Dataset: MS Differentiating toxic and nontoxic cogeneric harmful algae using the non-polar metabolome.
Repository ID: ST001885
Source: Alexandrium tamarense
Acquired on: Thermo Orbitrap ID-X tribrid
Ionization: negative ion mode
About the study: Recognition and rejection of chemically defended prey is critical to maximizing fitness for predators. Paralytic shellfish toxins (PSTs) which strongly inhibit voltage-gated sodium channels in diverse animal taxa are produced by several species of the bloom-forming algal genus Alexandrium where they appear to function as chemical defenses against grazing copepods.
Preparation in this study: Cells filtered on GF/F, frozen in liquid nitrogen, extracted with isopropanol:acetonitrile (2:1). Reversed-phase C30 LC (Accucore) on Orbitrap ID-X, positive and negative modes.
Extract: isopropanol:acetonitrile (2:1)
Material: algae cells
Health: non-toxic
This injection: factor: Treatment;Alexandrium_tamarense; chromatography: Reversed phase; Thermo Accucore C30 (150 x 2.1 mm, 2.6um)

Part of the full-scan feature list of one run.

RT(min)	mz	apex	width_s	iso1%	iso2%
0.80	266.044	7.7e5	4	-	-
0.81	487.306	2.6e6	6	27	30
0.82	158.978	7.6e6	8	-	-
0.82	325.129	3.7e6	9	16	-
0.82	723.503	1.7e6	8	43	-
0.83	297.134	1.5e6	6	16	-
0.85	421.128	1.0e6	7	31	41
0.85	507.157	8.1e5	4	30	58
0.87	153.868	8.7e5	9	-	-
0.87	405.132	7.3e5	7	17	35
0.87	741.349	7.2e5	8	47	18
0.88	319.095	1.1e6	7	-	-
0.89	164.836	1.2e6	9	-	-
0.89	389.137	1.1e6	8	18	33
0.90	197.808	3.8e7	4	2	47
0.90	195.811	2.9e7	4	2	-
0.90	162.839	4.1e6	9	-	-
0.90	201.802	4.0e6	4	-	-
0.90	160.842	3.8e6	9	-	-
0.90	193.816	1.7e6	4	-	-
0.92	465.190	7.4e5	8	19	25
0.93	385.166	7.6e5	7	26	-
0.93	399.166	6.9e5	7	32	-
0.93	423.179	6.7e5	9	25	44
0.95	449.150	1.3e6	7	27	-
0.96	350.126	1.2e6	7	19	-
0.98	158.975	1.9e6	37	-	-
0.98	632.365	7.8e5	7	34	-
0.99	562.315	1.3e6	6	32	31
1.00	686.321	7.8e5	5	43	-
1.02	693.458	1.8e6	8	42	10
1.02	683.429	1.0e6	8	39	31
1.02	709.359	8.2e5	12	-	-
1.02	359.126	7.9e5	6	22	30
1.02	462.964	7.6e5	6	14	-
1.02	661.338	7.3e5	17	-	-
1.02	725.354	6.8e5	12	-	-
1.11	293.176	1.3e6	6	22	-
1.13	512.961	7.0e5	7	13	-
1.18	431.184	4.0e6	6	23	3
1.18	269.130	1.4e6	6	21	-
1.18	421.155	9.3e5	6	18	30
1.19	499.172	1.2e6	6	22	-
1.20	478.833	1.5e6	6	16	104
1.22	707.305	7.6e5	6	31	27
1.23	717.334	1.9e7	6	38	8
1.25	1113.708	1.6e6	17	-	-
1.27	986.520	1.8e6	16	-	-
1.28	208.098	7.7e5	4	14	-
1.30	265.148	7.9e6	6	13	5
1.31	562.956	1.3e6	7	-	-
1.32	709.321	1.7e6	6	35	28
1.32	1114.712	1.1e6	16	38	28
1.32	787.337	9.9e5	6	35	11
1.32	1393.702	8.6e5	4	75	36
1.33	719.349	6.0e7	6	39	9
1.33	673.344	1.1e6	6	36	9
1.33	971.505	7.3e5	5	49	16
1.34	297.153	1.1e7	7	18	5
1.35	987.523	6.7e5	16	-	-
1.35	985.517	3.1e6	16	-	-
1.35	239.068	7.5e5	5	13	-
1.36	554.333	6.9e5	6	23	-
1.39	527.254	2.1e6	6	26	5
1.41	833.403	1.0e6	5	38	11
1.42	1127.724	7.4e5	8	71	27
1.43	555.280	8.7e7	5	32	5
1.43	545.254	4.1e6	6	26	30
1.43	669.258	3.4e6	6	35	9
1.43	293.213	2.0e6	6	19	3
1.43	1065.564	1.8e6	4	60	20
1.43	509.277	1.8e6	5	29	-
1.44	623.268	4.5e6	5	33	5
1.44	572.271	8.3e5	6	26	-
1.45	506.334	5.3e6	5	31	-
1.45	821.452	1.1e6	7	52	12
1.46	197.808	1.3e6	2	-	-
1.48	478.272	3.9e6	6	27	5
1.49	612.953	1.3e6	6	13	-
1.50	745.365	4.2e6	4	33	9
1.51	309.174	2.5e6	5	15	-
1.51	197.808	1.6e6	3	-	-
1.51	195.811	1.2e6	3	-	-
1.51	580.349	9.4e5	4	43	-
1.51	199.805	7.0e5	3	-	-
1.53	311.169	2.8e7	7	19	4
1.53	556.349	7.4e5	5	34	-
1.54	557.296	4.9e7	5	31	5
1.54	823.467	3.3e6	4	48	13
1.54	547.269	2.2e6	5	29	29
1.54	289.181	2.1e6	4	21	-
1.54	158.975	1.2e6	3	-	-
1.54	511.292	8.6e5	3	27	-
1.54	671.349	7.5e5	5	45	10
1.55	671.274	2.3e6	4	32	6
1.56	1018.632	1.5e6	3	55	18
1.57	625.284	2.6e6	6	32	58
1.57	1055.045	2.0e6	3	51	78
1.57	1053.047	1.5e6	3	46	-
1.57	772.504	1.2e6	4	40	13
1.58	506.334	3.9e7	4	27	3
1.58	1004.082	1.6e6	4	46	63
1.58	1002.083	1.2e6	4	40	-
1.58	446.313	1.1e6	4	33	-
1.58	967.669	1.0e6	4	51	14
1.58	542.747	5.3e7	4	17	66
1.58	540.749	3.6e7	4	17	-
1.58	538.752	9.3e6	4	16	-
1.58	546.742	8.9e6	4	17	1
1.58	941.660	7.6e5	4	58	30
1.62	343.227	1.5e6	6	26	-
1.62	353.200	1.2e6	4	19	5
1.62	158.975	9.2e5	6	-	-
1.63	383.223	2.8e6	4	26	-
1.65	421.227	1.6e6	4	19	5
1.68	662.950	4.9e6	4	13	-
1.70	397.238	7.7e5	4	33	-
1.71	606.364	8.0e7	5	38	7
1.71	1167.732	3.4e6	4	68	25
1.71	546.345	1.1e6	4	30	-
1.71	596.336	1.0e6	5	30	27
1.72	448.261	1.5e7	4	28	5
1.72	365.248	2.4e6	4	29	-
1.73	583.312	7.7e6	4	34	5
1.73	293.180	2.6e6	4	12	5
1.73	886.551	1.4e6	4	50	19
1.73	562.253	1.2e6	4	30	-
1.75	325.184	2.3e7	7	20	4
1.76	577.301	1.2e6	4	44	5
1.76	559.312	1.1e6	4	30	-
1.76	666.386	7.9e5	4	40	-
1.79	195.811	8.4e5	4	-	-
1.80	726.103	9.8e5	4	32	7
1.81	509.298	6.4e6	4	26	3
1.81	158.975	1.2e6	5	-	-
1.81	520.350	7.7e5	4	30	-
1.82	197.808	1.3e6	4	-	-
1.82	481.258	8.4e5	4	20	-
1.82	383.259	8.4e5	4	25	-
1.85	555.284	2.1e6	4	25	4
1.85	507.274	1.5e6	4	30	-
1.85	564.375	1.3e6	4	31	-
1.86	712.947	1.8e6	4	17	-
1.86	859.449	8.4e5	13	48	-
1.87	353.212	4.3e6	4	26	3
1.88	340.203	1.0e6	6	-	-
1.88	921.449	8.0e5	4	43	-
1.89	685.179	3.4e6	3	42	12
1.90	534.366	2.6e7	3	31	4
1.91	609.328	2.5e6	4	36	5
1.91	158.975	1.4e6	7	4	-
1.92	427.286	1.5e7	4	29	4
1.93	767.493	2.4e6	3	60	13
1.94	669.184	1.2e7	6	47	13
1.94	711.399	8.0e6	3	42	7
1.94	337.206	4.1e6	3	16	-
1.94	307.195	2.2e6	3	13	5
1.94	963.386	1.9e6	3	70	16
1.94	339.199	4.2e7	4	20	4
1.95	341.212	2.9e6	3	24	-
1.96	158.975	1.4e6	3	-	-
1.96	739.394	1.1e6	3	36	-
1.96	343.227	7.5e5	3	25	-
1.98	367.228	4.7e6	4	27	3
1.98	381.243	1.9e6	4	25	5
1.99	821.436	5.2e6	4	40	11
1.99	588.375	8.4e5	3	29	-
2.00	509.290	1.4e6	4	30	-
2.00	828.567	7.7e5	3	47	10
2.01	534.366	1.4e8	4	30	5
2.01	1023.732	9.8e6	3	56	18
2.01	474.344	3.6e6	4	26	4
2.01	369.243	2.3e6	3	30	3
2.01	1513.099	8.5e5	3	83	43
2.02	762.944	2.2e6	4	18	-
2.02	1164.721	1.8e6	4	75	27
2.02	524.338	1.2e6	4	23	33
2.03	720.400	1.6e6	3	34	8
2.04	709.384	3.3e6	4	44	8
2.04	381.231	1.1e6	3	21	-
2.05	594.385	1.5e6	3	26	-
2.05	333.220	9.5e5	4	24	34
2.05	833.436	7.7e5	3	-	-
2.06	505.303	2.2e6	4	30	-
2.07	383.328	6.9e5	3	24	-
2.08	683.199	2.5e6	3	47	13
2.08	655.205	2.0e6	4	41	9
2.08	789.331	9.3e5	3	43	-
2.08	425.258	8.5e5	4	24	-
2.09	473.283	1.8e7	4	31	4
2.09	675.354	9.9e6	5	44	9
2.10	1113.464	6.7e5	3	86	23
2.11	639.173	1.1e7	4	43	12
2.11	685.179	5.2e6	4	43	14
2.11	321.210	3.4e6	3	16	5
2.11	351.221	1.9e6	3	20	27
2.11	611.470	1.3e6	3	35	-
2.11	497.328	1.3e6	3	31	-
2.12	879.478	1.4e6	5	38	-
2.12	699.195	1.2e6	7	47	17
